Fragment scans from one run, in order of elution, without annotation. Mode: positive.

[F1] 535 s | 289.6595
medium (5 to 25%): 206.9279	152.9000	214.9406	240.0967. strong (25 to 60%): 162.9462	104.1055	237.9881	196.9288	136.9311. very strong (over 60%): 184.0734.

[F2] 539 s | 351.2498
medium (5 to 25%): 124.9960	335.1709	96.9513	126.0239	216.9158	161.9837	189.1626	174.9859	176.0855. very strong (over 60%): 351.2499.

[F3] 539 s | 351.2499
medium (5 to 25%): 349.2300	314.2086	304.0924	162.9171	189.0040	167.0386	184.0728	285.0717	214.9855. very strong (over 60%): 351.2502.

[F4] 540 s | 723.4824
weak (up to 5%): 104.1071	169.0580	640.5422	719.1738	526.8231	142.0754	567.7129	283.1764	592.0967. very strong (over 60%): 723.4846.

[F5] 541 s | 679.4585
weak (up to 5%): 359.2085	352.2542	655.9360	593.2449	241.1877	579.2322	557.8174. medium (5 to 25%): 351.2519	622.0237. very strong (over 60%): 679.4565.

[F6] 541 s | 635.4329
weak (up to 5%): 339.1931	104.1020	333.1749	351.1892	556.7130	468.0434	439.2518	419.1813	146.0912. very strong (over 60%): 635.4332.

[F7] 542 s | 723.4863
medium (5 to 25%): 720.0920	630.1330	468.7670	521.7556	520.6787	173.1347	618.2147	534.3182	616.8991. very strong (over 60%): 723.4825.

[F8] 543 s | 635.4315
weak (up to 5%): 317.2031	402.9329	434.6507	335.7103	512.7122	606.0329	473.6662	352.1850. medium (5 to 25%): 339.1860. very strong (over 60%): 635.4345.

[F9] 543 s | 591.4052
weak (up to 5%): 303.1656	184.0724	546.8116	158.0337	139.0293	317.2109	369.6948	531.2496	545.7511. very strong (over 60%): 591.4065.

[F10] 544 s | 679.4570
weak (up to 5%): 570.2622	352.2440	491.2564	243.1327	574.8243	125.0984. medium (5 to 25%): 622.0322	350.2408. strong (25 to 60%): 351.2493. very strong (over 60%): 679.4544.

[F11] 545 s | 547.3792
weak (up to 5%): 146.9823	485.2625	407.1987	124.9988	475.2079	339.2819	366.9522. medium (5 to 25%): 184.0725	486.2606. very strong (over 60%): 547.3797.

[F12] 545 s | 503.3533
weak (up to 5%): 501.3497	459.2484	120.0766	243.9433	382.0803	276.1140	305.0579	443.1520	215.0992. very strong (over 60%): 503.3535.

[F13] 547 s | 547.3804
weak (up to 5%): 365.3077	185.0800	161.9619	339.2922	459.2131	363.2887. medium (5 to 25%): 486.2675	485.2662. strong (25 to 60%): 184.0723. very strong (over 60%): 547.3793.

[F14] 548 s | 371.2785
weak (up to 5%): 185.1333	339.2741	177.1223	131.0000. medium (5 to 25%): 261.1809	276.9847	191.1030	321.2643	167.1074. very strong (over 60%): 371.2753.

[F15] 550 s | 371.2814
strong (25 to 60%): 277.0939	147.1207	247.9217	133.0995. very strong (over 60%): 313.9457	121.1017	324.3201	286.9261	109.1003	269.1868.

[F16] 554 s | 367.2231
strong (25 to 60%): 314.2108	122.0968	257.1417	289.2234	365.1209	325.1540	140.9863. very strong (over 60%): 161.1312	324.3211	129.0649.

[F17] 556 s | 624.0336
weak (up to 5%): 455.9880	415.9744	393.9662. medium (5 to 25%): 540.0045	558.0162	477.9903. very strong (over 60%): 622.0284.

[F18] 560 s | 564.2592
medium (5 to 25%): 459.7131	211.9669	535.2686	496.2369. strong (25 to 60%): 459.2194	495.2374	210.9672	534.2453	478.2313. very strong (over 60%): 477.2269.

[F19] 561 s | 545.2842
medium (5 to 25%): 459.2179. strong (25 to 60%): 487.2762	443.2478	184.0709	192.9547	477.2275	195.0003	155.0127. very strong (over 60%): 341.3022	461.2621.

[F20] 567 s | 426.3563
medium (5 to 25%): 133.1068	387.2366	265.2521	291.1625	192.9535. strong (25 to 60%): 144.1025	184.0731	353.1986	335.1837. very strong (over 60%): 426.3571.

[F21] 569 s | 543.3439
medium (5 to 25%): 341.3001	506.3618	184.0718	477.2408	459.2162	524.3707	488.2866. strong (25 to 60%): 104.1065	146.9820. very strong (over 60%): 487.2775.

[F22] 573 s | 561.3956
medium (5 to 25%): 477.2233	301.1528	468.7538	372.9005	366.9482	459.2262	460.7050	481.9926	136.9252. very strong (over 60%): 561.3923.

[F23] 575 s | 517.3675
medium (5 to 25%): 330.8993	459.2546	404.9525	350.2459	248.1168	384.9174	273.9539	357.4263	373.1618. very strong (over 60%): 517.3708.

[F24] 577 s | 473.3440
medium (5 to 25%): 437.3239	161.1297	185.9546	431.6764	247.9070	309.9227	431.0274	161.0313	184.0716. very strong (over 60%): 473.3423.

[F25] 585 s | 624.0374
weak (up to 5%): 393.9677	558.0159	475.9897. medium (5 to 25%): 540.0038	477.9876. very strong (over 60%): 622.0292.

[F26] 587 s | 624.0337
weak (up to 5%): 558.0172	475.9969	624.0347. medium (5 to 25%): 540.0044	477.9904. very strong (over 60%): 622.0292.

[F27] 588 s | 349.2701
medium (5 to 25%): 123.0812	145.1138	136.9346	150.0825	265.1562	203.1749	189.1600	216.9157. strong (25 to 60%): 180.1455. very strong (over 60%): 179.1419.

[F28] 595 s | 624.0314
weak (up to 5%): 477.9871	393.9719	475.9913	455.9865. medium (5 to 25%): 540.0042	558.0166. very strong (over 60%): 622.0289.

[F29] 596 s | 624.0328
weak (up to 5%): 477.9901	475.9925	393.9725	455.9878	415.9716. medium (5 to 25%): 540.0064	558.0155. very strong (over 60%): 622.0292.

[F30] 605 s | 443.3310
medium (5 to 25%): 291.1523	370.9279	186.9422	406.1272	361.2294	262.9377	375.1177	212.9416	252.8481. very strong (over 60%): 443.3307.

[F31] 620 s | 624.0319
weak (up to 5%): 624.0342	475.9955. medium (5 to 25%): 540.0063	477.9881	558.0175. very strong (over 60%): 622.0286.

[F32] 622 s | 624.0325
weak (up to 5%): 558.0148	624.0336	393.9702	475.9924	331.9552. medium (5 to 25%): 540.0054	477.9879. very strong (over 60%): 622.0292.

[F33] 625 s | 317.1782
medium (5 to 25%): 227.0865	119.0872	151.0472	97.9659	109.1002	133.0278	294.1452	132.9971	143.0069. very strong (over 60%): 317.1784.

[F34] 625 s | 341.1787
medium (5 to 25%): 301.2023	111.9839	335.1882	233.0849	105.0006	110.9743	139.0059	179.0777. strong (25 to 60%): 317.1761. very strong (over 60%): 341.1772.

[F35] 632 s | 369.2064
medium (5 to 25%): 217.9896	162.9757	296.9407	228.9093	332.9232	185.9657. strong (25 to 60%): 216.9827	234.9954	271.9313. very strong (over 60%): 369.2062.

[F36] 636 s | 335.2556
medium (5 to 25%): 330.2037	154.9920	179.8877	333.2752	215.0993	106.0074	290.9793. strong (25 to 60%): 293.1787	329.1989. very strong (over 60%): 311.1904.

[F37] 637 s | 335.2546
medium (5 to 25%): 329.1961	335.2510	312.1901	107.0921	294.1852	330.2073	183.0082	313.2093. strong (25 to 60%): 293.1765. very strong (over 60%): 311.1883.

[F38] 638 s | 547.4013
medium (5 to 25%): 545.4013	545.4789	330.2100	313.1892	542.6498. strong (25 to 60%): 329.1987	294.1802	312.1952. very strong (over 60%): 311.1895	293.1781.

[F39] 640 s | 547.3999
medium (5 to 25%): 329.2012	545.3920	312.1990	294.1783	273.0503	198.9684	350.9057	332.9844. very strong (over 60%): 311.1870	293.1788.

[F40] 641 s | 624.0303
weak (up to 5%): 477.9899	455.9891	393.9702. medium (5 to 25%): 540.0068	558.0156. very strong (over 60%): 622.0286.

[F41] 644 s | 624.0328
weak (up to 5%): 624.0316	475.9945. medium (5 to 25%): 540.0061	477.9874	558.0185. very strong (over 60%): 622.0295.

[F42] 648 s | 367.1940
medium (5 to 25%): 219.0694	191.0413	123.0102	249.0791	317.1953	170.0226	153.0226	267.0913	277.1135. very strong (over 60%): 367.1937.

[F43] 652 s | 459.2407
medium (5 to 25%): 369.1863	457.3088	367.2473	251.8647	178.0239	385.2268	135.0014	179.0383. strong (25 to 60%): 368.1941. very strong (over 60%): 367.1934.

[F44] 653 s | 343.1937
medium (5 to 25%): 211.0670	111.9813	105.0018	338.2099	319.1959	147.1104	131.0135	181.0666. strong (25 to 60%): 337.2045. very strong (over 60%): 343.1920.

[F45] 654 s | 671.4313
weak (up to 5%): 385.2045	653.4450. medium (5 to 25%): 343.1932	369.2021	344.1917. strong (25 to 60%): 368.1965. very strong (over 60%): 367.1937.

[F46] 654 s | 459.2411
medium (5 to 25%): 135.1193	320.1942	316.1163	185.7809	149.1306	208.0388. strong (25 to 60%): 337.2029	319.1926	368.1956. very strong (over 60%): 367.1940.

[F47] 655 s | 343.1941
medium (5 to 25%): 338.2038	211.0653	141.0230	175.0402	110.9765	223.0673	320.1955. strong (25 to 60%): 337.2021	319.1913. very strong (over 60%): 343.1929.

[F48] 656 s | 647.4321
weak (up to 5%): 629.4473	345.1966	328.2154. medium (5 to 25%): 368.1963	362.2094	327.2148. strong (25 to 60%): 361.2051	344.1982. very strong (over 60%): 343.1934	367.1935.

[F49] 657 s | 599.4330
weak (up to 5%): 317.1726	339.2127	323.1887. medium (5 to 25%): 320.1976	355.2141	321.2284. strong (25 to 60%): 338.2098. very strong (over 60%): 337.2036	319.1934.

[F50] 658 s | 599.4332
weak (up to 5%): 303.2127	339.2084	322.2315	321.2042. medium (5 to 25%): 338.2077	320.1992	343.1993	355.2180. very strong (over 60%): 337.2042	319.1946.

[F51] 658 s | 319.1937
medium (5 to 25%): 97.9671	239.0968	133.0384	121.1008	157.9887	123.1140	316.1414	222.0787	93.0715. very strong (over 60%): 319.1934.

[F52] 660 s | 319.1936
medium (5 to 25%): 153.0224	317.1754	110.9742	279.1326	95.0838	97.9608	125.0249	237.1281	184.9534. very strong (over 60%): 319.1928.

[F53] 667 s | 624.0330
weak (up to 5%): 343.1949	393.9691	475.9906	558.0162	624.0342. medium (5 to 25%): 540.0047	477.9857. very strong (over 60%): 622.0290.

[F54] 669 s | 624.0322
weak (up to 5%): 558.0165	624.0395	475.9966	413.9733	415.9709	393.9684	455.9846. medium (5 to 25%): 540.0069	477.9915. very strong (over 60%): 622.0294.

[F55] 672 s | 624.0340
weak (up to 5%): 393.9694	558.0168	475.9956	624.0294	413.9746. medium (5 to 25%): 540.0060	477.9875. very strong (over 60%): 622.0291.

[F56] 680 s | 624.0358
weak (up to 5%): 558.0141	475.9923. medium (5 to 25%): 540.0072	477.9901. very strong (over 60%): 622.0291.

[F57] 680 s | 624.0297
weak (up to 5%): 455.9893	475.9952	415.9744. medium (5 to 25%): 540.0042	477.9849	558.0149	393.9691. very strong (over 60%): 622.0291.

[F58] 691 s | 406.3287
medium (5 to 25%): 322.2098	340.2206	319.2026	406.3228	329.1641	292.0938	309.9474. strong (25 to 60%): 357.2308. very strong (over 60%): 339.2219	321.2072.

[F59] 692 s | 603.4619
medium (5 to 25%): 357.2307	319.1972	322.2116	299.1366	343.2066	337.2108. strong (25 to 60%): 358.2272	340.2257. very strong (over 60%): 321.2117	339.2204.

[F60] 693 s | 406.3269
medium (5 to 25%): 322.2097	165.0248	360.3269	343.2089	358.2320	254.1219. strong (25 to 60%): 357.2308	340.2303. very strong (over 60%): 339.2198	321.2093.

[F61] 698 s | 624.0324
weak (up to 5%): 477.9900	455.9874	475.9933	393.9693. medium (5 to 25%): 540.0052	558.0183. very strong (over 60%): 622.0290.

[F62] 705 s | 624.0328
weak (up to 5%): 475.9937	624.0383	455.9852. medium (5 to 25%): 540.0051	477.9897	558.0175. very strong (over 60%): 622.0298.

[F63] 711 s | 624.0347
weak (up to 5%): 558.0176	415.9712. medium (5 to 25%): 540.0052	455.9864	477.9895. very strong (over 60%): 622.0296.

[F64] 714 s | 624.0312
weak (up to 5%): 624.0323	455.9907. medium (5 to 25%): 540.0049	558.0143	475.9907	477.9886. very strong (over 60%): 622.0292.

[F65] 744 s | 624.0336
weak (up to 5%): 477.9897	558.0151	393.9703	455.9867	475.9926. medium (5 to 25%): 540.0059. very strong (over 60%): 622.0284.

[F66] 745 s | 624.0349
weak (up to 5%): 475.9903. medium (5 to 25%): 540.0049	558.0130	477.9865. very strong (over 60%): 622.0289.

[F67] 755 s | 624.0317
weak (up to 5%): 477.9871	393.9690	558.0186. medium (5 to 25%): 540.0015. very strong (over 60%): 622.0295.

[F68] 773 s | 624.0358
weak (up to 5%): 393.9724	455.9849	475.9909	331.9565	413.9736. medium (5 to 25%): 540.0049	558.0189	477.9925. very strong (over 60%): 622.0286.

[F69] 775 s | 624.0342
weak (up to 5%): 475.9905	413.9746	455.9821. medium (5 to 25%): 540.0085	477.9863	558.0140	393.9691. very strong (over 60%): 622.0283.

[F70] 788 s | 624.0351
weak (up to 5%): 477.9922	393.9694	415.9716. medium (5 to 25%): 540.0058	558.0189	475.9954. very strong (over 60%): 622.0286.

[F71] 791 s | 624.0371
weak (up to 5%): 477.9859	624.0369	475.9896	455.9883. medium (5 to 25%): 540.0069	558.0164. very strong (over 60%): 622.0286.

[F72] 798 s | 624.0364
weak (up to 5%): 475.9962	393.9688	455.9845	415.9756	624.0347	413.9743. medium (5 to 25%): 540.0058	477.9898	558.0172. very strong (over 60%): 622.0297.

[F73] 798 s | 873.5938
medium (5 to 25%): 184.0723	109.0702	686.6312	195.9455	331.2186	677.6647	386.2782	585.3898	115.9643. very strong (over 60%): 873.5977.

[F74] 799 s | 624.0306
weak (up to 5%): 624.0361	475.9904	558.0164	393.9695. medium (5 to 25%): 540.0057	477.9908. very strong (over 60%): 622.0295.

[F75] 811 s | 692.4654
medium (5 to 25%): 551.5367	690.7415	435.0494	151.1427	286.8391	690.8774	673.4542	661.4070	375.0256. very strong (over 60%): 692.4656.

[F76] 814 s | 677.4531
medium (5 to 25%): 108.0851	629.4189	185.8977	342.7729	386.2585	476.2948	347.2285	583.3974	634.4113. very strong (over 60%): 677.4533.

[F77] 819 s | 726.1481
medium (5 to 25%): 515.3072	664.9282	451.2924	309.6779	404.7411	381.2448	441.9426	545.3983	438.2892. very strong (over 60%): 726.1503.

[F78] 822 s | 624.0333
weak (up to 5%): 393.9697	475.9902	477.9895	455.9891. medium (5 to 25%): 540.0026	558.0145. very strong (over 60%): 622.0286.

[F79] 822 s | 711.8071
medium (5 to 25%): 349.2451	547.6964	226.9814	454.7868	155.1101	112.9980	200.9487	205.1441	485.1923. very strong (over 60%): 711.8107.

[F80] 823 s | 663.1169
medium (5 to 25%): 660.4614	660.1884	632.9390	431.2757	659.9538	637.1469. strong (25 to 60%): 660.4235	660.1735	184.8861. very strong (over 60%): 663.1077.

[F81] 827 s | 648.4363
medium (5 to 25%): 175.0967	107.0737	216.9219	235.9102	451.2967	642.7360	134.9577	284.8067	467.8115. very strong (over 60%): 648.4324.

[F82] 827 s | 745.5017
medium (5 to 25%): 585.3947	685.7086	482.8372	583.3980	498.3180	703.9753	730.5291	511.8434	641.4449. very strong (over 60%): 745.4966.

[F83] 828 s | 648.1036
medium (5 to 25%): 645.6761	563.3642	624.5311	426.2116	496.8442	447.2892	271.8386	346.7961	489.3401. very strong (over 60%): 648.1052.

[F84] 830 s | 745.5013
medium (5 to 25%): 655.6208	743.9891	740.4978	438.7852	726.1565	619.4086	668.4534	737.0087	329.0056. very strong (over 60%): 745.5011.

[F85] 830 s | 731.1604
medium (5 to 25%): 723.4667	626.0786	373.2202	489.3223	274.8988	541.3437	588.9923	729.4634	332.2154. very strong (over 60%): 731.1638.

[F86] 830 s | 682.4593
medium (5 to 25%): 184.8871	653.0295	679.4404	629.0850	166.1236	132.9926	672.7879	373.2625	669.4623. very strong (over 60%): 682.4620.

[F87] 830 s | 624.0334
weak (up to 5%): 331.9571	624.0281	393.9689	455.9845	413.9814. medium (5 to 25%): 540.0047	477.9853	558.0140. very strong (over 60%): 622.0287.

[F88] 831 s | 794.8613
medium (5 to 25%): 570.7430	670.9307	789.8965	186.1259	248.1612	116.0888	382.2287	384.7386	758.7189. very strong (over 60%): 794.8688.

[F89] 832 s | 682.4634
medium (5 to 25%): 389.7201	240.9222	677.4639	389.2566	433.7594	641.6565	649.4031	410.7773	490.9789. very strong (over 60%): 682.4594.

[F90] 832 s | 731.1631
medium (5 to 25%): 694.1666	93.0678	354.8357	222.0848	621.4658	135.0039	703.4471	184.0734	196.1098. very strong (over 60%): 731.1663.

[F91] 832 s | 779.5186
medium (5 to 25%): 496.8350	219.1170	605.4554	373.7433. strong (25 to 60%): 572.6939	609.3647	505.3397	739.9724	352.2122. very strong (over 60%): 779.5300.

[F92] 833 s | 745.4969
medium (5 to 25%): 157.1220	641.4349	686.2037	468.3067	473.2987	670.5906	398.2331	518.3387	216.9173. very strong (over 60%): 745.4975.

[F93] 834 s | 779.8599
medium (5 to 25%): 777.9830	460.2969	165.0889	777.7554	605.3675	548.3399	552.3552	480.9672	166.1313. very strong (over 60%): 779.8586.

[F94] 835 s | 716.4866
medium (5 to 25%): 674.9165	641.0065	166.0903	496.3252	411.1002	379.2346	469.9620	686.0630	409.2541. very strong (over 60%): 716.4867.

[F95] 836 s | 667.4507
medium (5 to 25%): 284.8152	296.9080	646.9709	664.4200	560.6839	664.8562	562.6791	648.4500	375.3378. very strong (over 60%): 667.4509.

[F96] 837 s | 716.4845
medium (5 to 25%): 295.1018	471.9615	494.9691	496.8306	577.4044	646.0955	315.1974	674.9214	190.9133. very strong (over 60%): 716.4856.

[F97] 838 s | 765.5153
medium (5 to 25%): 762.7639	616.4051	752.0886	410.2595	408.2478	515.6729	737.4783	157.1243	450.2737. very strong (over 60%): 765.5150.

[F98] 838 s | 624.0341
weak (up to 5%): 624.0345	475.9949	455.9891	558.0172	541.0117. medium (5 to 25%): 540.0041	477.9878. very strong (over 60%): 622.0286.

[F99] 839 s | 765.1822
medium (5 to 25%): 701.4742	439.7812	466.8991	350.2801	763.5272	137.1071	503.7794	744.9929	166.1261. very strong (over 60%): 765.1821.

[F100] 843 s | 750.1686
medium (5 to 25%): 747.9886	747.7781	254.1444	747.4775	710.9415	505.3539	647.4064	352.8102	748.2294. very strong (over 60%): 750.1666.

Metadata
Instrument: maXis
Preparation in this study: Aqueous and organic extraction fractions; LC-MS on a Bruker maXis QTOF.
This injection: run type: pooled QC
Project: Mouse dataset
